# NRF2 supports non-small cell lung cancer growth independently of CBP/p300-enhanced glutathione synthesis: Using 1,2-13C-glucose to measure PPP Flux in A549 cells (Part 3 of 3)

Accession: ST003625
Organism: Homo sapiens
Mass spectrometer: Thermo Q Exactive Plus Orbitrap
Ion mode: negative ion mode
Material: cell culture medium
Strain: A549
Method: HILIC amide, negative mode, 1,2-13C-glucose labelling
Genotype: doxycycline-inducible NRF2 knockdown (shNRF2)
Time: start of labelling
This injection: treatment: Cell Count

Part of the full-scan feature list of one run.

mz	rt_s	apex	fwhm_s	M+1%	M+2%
116.933	192	2.0e5	3	-	-
200.056	192	1.3e5	2	-	-
87.019	192	1.3e5	6	-	-
269.212	192	7.5e4	2	-	-
91.029	193	6.4e5	19	-	-
117.928	193	1.2e6	4	-	-
401.078	193	7.6e4	7	-	-
199.037	193	1.7e5	3	-	-
116.923	193	7.3e4	1	-	-
248.846	193	2.4e5	10	-	-
116.933	193	2.2e5	1	-	-
116.886	193	9.2e4	10	-	-
200.023	194	1.3e5	22	-	-
127.000	194	1.0e6	2	-	-
99.924	194	1.4e5	24	-	-
116.933	195	2.5e5	2	-	-
249.103	195	1.7e5	2	-	-
404.078	195	1.5e5	3	-	-
128.034	195	8.5e5	1	-	-
201.535	195	1.5e5	2	-	-
249.097	195	1.8e5	2	-	-
302.001	195	7.4e4	2	-	-
121.040	196	2.6e5	2	-	-
91.029	196	4.8e5	2	-	-
141.021	196	8.6e4	3	-	-
111.019	196	1.3e5	7	-	-
179.055	197	5.2e5	6	-	-
237.950	197	1.7e5	51	-	-
116.923	197	7.9e4	6	-	-
142.019	197	5.0e5	32	-	-
113.023	197	2.1e5	7	16	-
125.899	197	2.1e5	7	-	-
288.077	197	1.3e5	5	-	-
141.021	197	9.6e4	7	-	-
217.029	197	5.4e5	7	9	-
116.933	197	2.5e5	4	-	-
216.036	197	1.8e5	4	-	-
203.990	197	1.1e5	3	-	-
87.044	198	1.3e5	28	-	-
117.928	198	1.1e6	2	-	-
131.034	198	5.9e5	3	-	-
140.962	198	9.5e4	9	-	-
161.045	199	1.3e5	7	-	-
216.900	199	7.8e4	10	-	-
360.977	199	9.8e4	12	-	-
234.921	199	7.2e4	20	-	-
112.954	199	3.7e5	53	-	-
143.107	199	2.2e5	81	-	-
61.019	199	1.7e5	3	-	-
143.034	199	1.3e5	7	-	-
95.951	200	4.2e5	50	-	-
134.046	200	3.2e5	53	-	-
121.040	200	3.1e5	3	10	-
200.986	200	8.3e4	3	-	-
217.011	200	1.8e5	5	-	-
350.861	200	1.1e5	10	-	-
198.991	200	7.2e4	11	-	-
117.927	200	1.2e6	4	-	-
216.994	200	7.8e4	3	-	-
127.000	200	1.3e6	4	-	-
91.029	200	5.0e5	2	-	-
171.065	200	4.7e5	6	-	-
253.075	200	7.1e4	6	-	-
313.931	201	9.3e5	44	-	-
116.933	201	2.2e5	2	-	-
315.928	201	1.2e5	17	-	-
116.923	201	7.7e4	5	-	-
142.050	201	7.2e4	5	-	-
217.012	201	1.5e5	2	-	-
116.024	201	1.5e5	9	-	-
125.899	202	2.2e5	3	-	-
60.031	202	1.7e5	4	-	-
125.899	202	1.8e5	2	-	-
60.001	203	1.2e5	2	-	-
274.881	203	8.4e4	9	-	-
89.023	203	1.4e6	4	-	-
117.927	203	1.1e6	3	-	-
121.040	203	5.7e5	1	-	-
137.035	203	2.4e5	12	-	-
187.009	203	1.4e5	23	-	-
170.990	203	1.2e5	2	-	-
141.010	203	9.9e4	11	-	-
224.027	203	1.5e5	3	-	-
116.888	203	7.3e4	5	-	-
248.849	203	1.7e5	2	-	-
295.920	203	9.6e4	8	-	-
140.963	203	7.6e4	2	-	-
167.877	204	5.0e5	109	-	-
196.903	204	1.6e5	32	-	-
99.924	204	1.3e5	6	-	-
217.106	204	9.6e4	8	-	-
217.013	204	7.1e4	5	-	-
433.068	204	2.9e5	7	-	-
125.899	204	1.8e5	2	-	-
273.883	204	1.7e5	25	-	-
187.097	204	4.9e5	3	8	-
141.070	204	1.0e5	8	-	-
449.063	204	7.7e4	8	-	-
178.842	204	7.1e4	8	-	-
311.020	205	5.5e5	10	-	-
249.100	205	2.1e5	8	-	-
116.968	205	9.0e4	8	-	-
116.923	205	8.2e4	9	-	-
196.909	205	7.1e4	27	-	-
117.928	205	1.3e6	5	-	-
121.040	205	7.6e5	4	11	-
116.933	205	2.8e5	3	-	-
314.930	205	2.6e5	31	-	-
391.908	205	1.5e5	15	-	-
247.990	205	1.4e5	20	-	-
116.034	205	1.3e5	8	-	-
156.944	205	1.3e5	35	-	-
89.940	205	7.9e4	20	-	-
314.980	205	7.2e4	12	-	-
272.883	206	7.2e5	36	-	-
408.068	206	1.1e5	6	-	-
432.084	206	1.4e5	9	-	-
355.978	206	1.3e5	15	-	-
237.091	206	8.2e4	3	-	-
312.023	206	1.2e5	5	-	-
248.956	206	1.1e5	8	-	-
125.899	207	2.1e5	3	-	-
434.071	207	9.1e4	6	-	-
256.961	207	1.3e5	17	-	-
148.969	207	1.1e5	5	-	-
91.029	207	4.9e5	4	-	-
148.043	207	2.6e5	6	-	-
140.962	207	1.5e5	3	-	-
297.243	207	7.1e4	13	-	-
61.019	208	1.5e5	1	-	-
310.902	208	1.5e5	20	-	-
99.924	208	1.2e5	3	-	-
124.983	208	1.1e5	17	-	-
148.906	208	8.8e4	12	-	-
124.006	208	4.1e5	3	-	-
169.877	208	4.1e5	99	-	-
216.030	208	2.5e5	9	-	-
249.102	208	1.9e5	3	-	-
233.978	208	7.1e4	17	-	-
366.994	209	8.0e4	13	-	-
157.086	209	2.3e5	60	-	-
125.899	209	2.1e5	4	-	-
170.045	209	8.0e4	5	-	-
248.846	210	2.1e5	7	-	-
141.072	210	1.0e5	1	-	-
157.993	210	8.2e4	15	-	-
61.001	210	7.4e4	10	-	-
218.006	210	1.0e6	67	21	-
347.044	210	1.5e5	10	-	-
216.899	210	9.5e4	7	-	-
199.987	210	8.0e4	11	-	-
61.019	210	2.8e5	3	-	-
75.007	210	3.2e5	35	-	-
91.030	211	1.1e6	2	-	-
132.037	211	1.4e5	3	-	-
271.095	211	1.2e5	7	-	-
216.035	211	7.3e4	7	-	-
248.850	211	1.4e5	2	-	-
140.963	211	1.2e5	2	-	-
221.070	211	1.1e5	7	-	-
243.055	211	9.6e4	6	-	-
359.015	211	9.5e4	19	-	-
115.039	212	5.9e5	16	-	-
374.992	212	3.8e5	36	-	-
220.039	212	1.8e5	6	-	-
116.969	212	8.6e4	11	-	-
221.040	212	7.4e4	5	-	-
129.055	212	4.4e5	111	-	-
181.070	212	3.7e5	5	-	-
60.031	212	1.7e5	7	-	-
114.027	212	1.7e5	4	-	-
61.032	212	7.8e4	7	-	-
244.181	212	7.1e4	4	-	-
220.995	212	3.6e5	66	-	-
61.019	212	3.1e5	1	-	-
184.009	212	1.6e5	31	-	-
125.899	213	2.3e5	4	-	-
143.034	213	1.4e5	8	-	-
185.093	213	1.3e5	7	-	-
222.134	213	7.5e4	3	-	-
218.042	213	5.7e5	6	21	-
103.030	213	5.3e5	4	-	-
159.938	213	2.4e5	43	-	-
298.142	213	1.1e5	5	-	-
117.074	213	9.5e4	5	-	-
257.079	213	8.8e4	5	-	-
115.039	213	6.0e5	7	-	-
224.068	213	3.8e5	6	-	-
280.988	213	3.3e5	7	-	-
131.034	213	2.9e5	9	-	-
203.022	213	2.3e5	38	-	-
239.077	213	1.5e5	6	-	-
149.045	213	9.4e4	7	-	-
101.023	213	1.0e6	7	13	-
113.023	213	2.7e5	7	-	-
169.874	213	1.0e5	46	-	-
185.045	213	7.3e4	8	-	-
71.013	214	8.9e5	6	-	-
242.052	214	8.9e5	7	-	-
215.032	214	8.2e5	6	-	-
